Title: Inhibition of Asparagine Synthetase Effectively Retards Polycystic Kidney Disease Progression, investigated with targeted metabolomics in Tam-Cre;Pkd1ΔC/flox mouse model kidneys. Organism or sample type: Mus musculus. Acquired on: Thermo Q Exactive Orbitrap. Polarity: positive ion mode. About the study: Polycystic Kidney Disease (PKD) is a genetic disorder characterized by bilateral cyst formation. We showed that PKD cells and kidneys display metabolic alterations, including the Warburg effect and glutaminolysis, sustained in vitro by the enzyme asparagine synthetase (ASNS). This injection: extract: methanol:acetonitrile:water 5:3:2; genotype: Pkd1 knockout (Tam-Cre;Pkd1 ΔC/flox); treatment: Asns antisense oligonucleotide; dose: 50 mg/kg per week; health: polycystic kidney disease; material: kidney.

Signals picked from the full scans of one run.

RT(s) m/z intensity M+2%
243 857.469 7.1e4 -
243 295.871 6.9e4 -
243 318.908 5.8e4 -
243 92.522 5.6e4 -
243 104.522 5.2e4 -
244 100.510 1.3e6 -
244 131.035 1.1e5 -
244 79.018 1.0e5 -
244 203.971 5.0e4 -
244 113.029 1.6e5 -
244 107.020 3.3e5 -
244 106.520 8.1e4 -
244 102.128 9.5e4 -
244 104.542 7.6e4 -
244 145.954 7.1e4 -
244 87.081 4.9e4 -
245 200.991 9.4e4 -
245 96.011 8.9e4 -
245 119.517 7.8e4 -
245 363.790 6.1e4 -
245 187.959 5.8e4 -
245 169.002 5.8e4 -
245 155.987 1.2e5 -
245 99.015 6.3e4 -
245 280.915 6.3e4 -
245 156.991 7.0e5 -
245 304.892 3.9e5 -
245 100.014 2.6e5 -
245 78.999 1.2e5 -
245 201.008 8.3e4 -
245 174.957 6.7e4 -
245 247.167 5.8e4 -
245 283.910 5.1e4 -
245 184.986 1.4e6 -
245 171.993 1.2e6 -
245 149.988 2.7e5 -
245 143.959 1.5e5 -
245 199.975 1.3e5 -
245 131.035 1.2e5 -
245 86.006 5.8e4 -
245 97.992 5.1e4 -
246 147.971 2.9e5 -
246 200.991 9.7e4 -
246 89.003 8.5e4 -
246 145.990 6.7e4 -
246 113.029 1.6e5 -
246 193.930 7.5e4 -
246 84.056 6.0e4 -
246 170.488 6.3e4 -
247 197.992 1.2e5 -
247 113.961 9.3e4 -
247 92.014 6.5e4 -
247 130.979 5.0e4 -
247 144.982 1.1e6 -
247 195.993 9.0e5 -
247 276.897 3.2e5 -
247 441.189 1.6e5 -
247 201.976 6.7e4 -
247 302.896 6.7e4 -
247 233.470 5.8e4 -
247 146.973 5.2e4 -
247 171.993 1.1e6 -
247 156.976 1.7e5 -
247 165.994 5.1e4 -
247 101.012 1.1e5 -
247 155.987 7.6e4 -
247 102.509 7.6e4 -
247 187.959 7.3e4 -
247 99.015 6.2e4 -
247 113.518 5.8e4 -
247 78.500 5.4e4 -
248 68.993 1.0e6 -
248 131.035 6.7e4 -
248 259.154 5.6e4 -
248 203.971 5.5e4 -
248 196.997 5.3e4 -
248 121.023 5.3e4 -
248 261.491 7.4e4 -
248 120.026 6.7e4 -
248 306.892 5.9e4 -
248 83.039 5.5e4 -
248 190.004 5.2e4 -
248 149.956 9.6e4 -
248 155.003 5.2e4 -
248 111.018 4.9e4 -
248 163.965 4.8e4 -
248 404.816 1.0e5 -
249 176.972 9.4e5 -
249 167.013 2.2e5 -
249 154.994 7.4e4 -
249 69.994 5.5e4 -
249 329.919 5.0e4 -
249 194.118 4.8e4 -
249 110.519 6.3e5 -
249 107.020 2.5e5 -
249 96.961 1.4e5 -
249 177.980 7.4e4 -
249 182.980 6.2e4 -
249 221.994 5.7e4 -
249 193.999 5.7e4 -
249 449.294 5.6e4 -
249 143.959 1.0e5 -
249 100.932 5.9e4 -
249 189.008 5.2e4 -
250 171.993 1.3e6 3
250 112.528 1.2e6 -
250 90.507 8.2e5 -
250 274.901 5.2e4 -
250 417.212 5.4e4 -
250 90.507 7.7e5 -
250 227.983 2.3e5 -
250 131.035 6.2e4 -
250 89.003 5.1e4 -
250 154.486 4.8e4 -
251 294.863 1.2e5 -
251 114.526 5.0e4 -
251 217.998 1.1e5 -
251 119.517 5.6e4 -
251 117.028 8.3e4 -
251 113.029 6.5e4 -
251 224.465 6.3e4 -
251 90.526 1.2e6 -
251 190.993 8.8e4 -
251 320.883 4.9e4 -
252 162.998 1.6e5 -
252 143.959 1.3e5 -
252 90.526 1.2e6 -
252 171.993 1.2e6 -
252 156.991 4.4e5 -
253 130.967 5.7e5 -
253 193.930 4.8e4 -
253 100.510 1.1e6 -
253 155.987 5.7e4 -
253 86.006 5.2e4 -
253 201.976 6.3e4 -
254 113.029 8.3e4 -
254 77.999 9.0e5 -
254 90.507 6.8e5 -
254 112.528 9.0e5 -
254 68.993 7.1e5 -
254 85.076 8.5e4 -
254 109.516 6.8e4 -
255 102.034 9.9e5 -
255 117.028 8.4e4 -
255 155.987 5.2e4 -
255 119.517 4.7e4 -
255 119.029 1.5e5 -
256 102.553 5.6e4 -
256 109.023 1.1e6 -
256 77.999 7.9e5 -
256 100.510 7.0e5 -
256 199.988 1.1e6 -
257 176.972 8.3e5 -
257 115.964 4.4e5 -
257 184.986 6.0e5 -
257 119.029 1.2e5 -
258 112.018 1.4e6 -
258 109.023 9.2e5 -
258 77.999 7.2e5 -
258 110.017 1.1e5 -
258 131.974 1.0e6 -
258 181.996 8.3e4 -
260 68.993 4.2e5 -
260 115.964 3.7e5 -
260 184.986 5.2e5 -
260 91.028 9.5e4 -
260 101.012 7.1e4 -
261 199.988 9.1e5 -
261 156.991 2.4e5 -
262 115.964 3.7e5 -
262 112.520 1.2e5 -
262 98.016 5.8e4 -
263 119.029 8.4e4 -
264 149.956 1.8e5 -
264 118.086 3.9e5 -
265 90.507 4.8e5 -
265 68.993 3.1e5 -
265 202.078 7.9e5 -
266 119.029 6.6e4 -
271 186.956 1.1e6 -
271 119.029 6.7e4 -
271 112.520 7.0e4 -
273 101.012 5.7e4 -
276 104.107 6.5e4 -
282 99.014 5.1e5 -
285 99.014 4.1e5 -
285 101.012 5.3e4 -
287 99.014 4.1e5 -
288 110.020 1.4e6 -
293 99.014 3.8e5 -
293 110.522 1.2e5 -
296 110.522 1.1e5 -
296 99.014 3.6e5 -
